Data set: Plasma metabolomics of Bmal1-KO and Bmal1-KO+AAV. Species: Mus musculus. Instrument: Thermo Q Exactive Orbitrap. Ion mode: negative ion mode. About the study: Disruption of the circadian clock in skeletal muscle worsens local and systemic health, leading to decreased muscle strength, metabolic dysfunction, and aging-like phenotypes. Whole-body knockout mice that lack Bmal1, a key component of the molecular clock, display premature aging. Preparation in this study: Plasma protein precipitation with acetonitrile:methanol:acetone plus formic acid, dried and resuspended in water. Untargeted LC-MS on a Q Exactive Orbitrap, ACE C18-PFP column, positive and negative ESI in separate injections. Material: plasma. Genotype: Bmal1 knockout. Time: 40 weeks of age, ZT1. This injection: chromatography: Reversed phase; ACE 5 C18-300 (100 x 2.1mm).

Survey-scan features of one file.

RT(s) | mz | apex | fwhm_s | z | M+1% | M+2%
779 | 544.265 | 4.0e5 | 3 | 1 | 28 | 6
780 | 249.149 | 2.8e5 | 3 | 1 | 15 | -
780 | 526.316 | 1.4e5 | 3 | 1 | 28 | -
781 | 568.265 | 5.0e5 | 3 | 1 | 30 | 6
781 | 269.212 | 1.6e5 | 4 | 1 | 17 | -
782 | 592.265 | 6.8e5 | 3 | 1 | 30 | 6
782 | 297.168 | 1.1e5 | 3 | 1 | 17 | -
782 | 229.181 | 7.9e5 | 3 | 1 | 14 | -
782 | 190.928 | 2.2e5 | 83 | - | - | -
782 | 213.149 | 1.6e5 | 3 | 1 | 14 | -
782 | 249.113 | 1.1e5 | 3 | 1 | 14 | -
783 | 297.153 | 5.0e5 | 10 | - | - | -
783 | 263.165 | 4.3e5 | 3 | 1 | 18 | -
784 | 285.207 | 6.6e5 | 3 | 1 | 18 | 2
784 | 315.254 | 7.2e5 | 3 | 1 | 20 | 3
785 | 131.071 | 1.1e5 | 2 | - | - | -
785 | 700.305 | 1.4e5 | 3 | 1 | 33 | -
786 | 157.012 | 7.0e5 | 27 | 1 | 5 | -
786 | 295.155 | 1.2e5 | 3 | 1 | 17 | -
786 | 554.302 | 4.0e5 | 4 | 1 | 30 | 36
786 | 567.339 | 3.8e5 | 4 | 1 | 13 | -
787 | 504.305 | 4.3e5 | 3 | 1 | 29 | 8
787 | 578.301 | 1.1e5 | 4 | 1 | 36 | 39
787 | 656.317 | 3.7e5 | 4 | 1 | 37 | 9
787 | 243.196 | 2.6e5 | 3 | 1 | 18 | -
787 | 680.317 | 2.1e5 | 4 | 1 | 35 | 7
787 | 293.212 | 1.3e5 | 4 | 1 | 25 | -
788 | 597.304 | 2.0e5 | 4 | 1 | 32 | -
788 | 528.306 | 1.3e5 | 2 | - | - | -
788 | 995.610 | 2.1e5 | 3 | 1 | 45 | 13
789 | 592.265 | 4.9e5 | 4 | 1 | 32 | 9
789 | 977.563 | 2.5e5 | 2 | 1 | 45 | 17
789 | 953.562 | 1.1e5 | 2 | 1 | 52 | -
789 | 415.212 | 1.1e5 | 3 | - | - | -
789 | 544.265 | 6.1e5 | 3 | 1 | 30 | 7
789 | 568.265 | 5.9e5 | 3 | 1 | 29 | 6
790 | 231.931 | 1.6e5 | 1 | - | - | -
790 | 295.227 | 1.4e5 | 3 | 1 | 21 | -
790 | 826.560 | 2.2e5 | 46 | 1 | 48 | -
791 | 828.573 | 1.1e5 | 44 | - | - | -
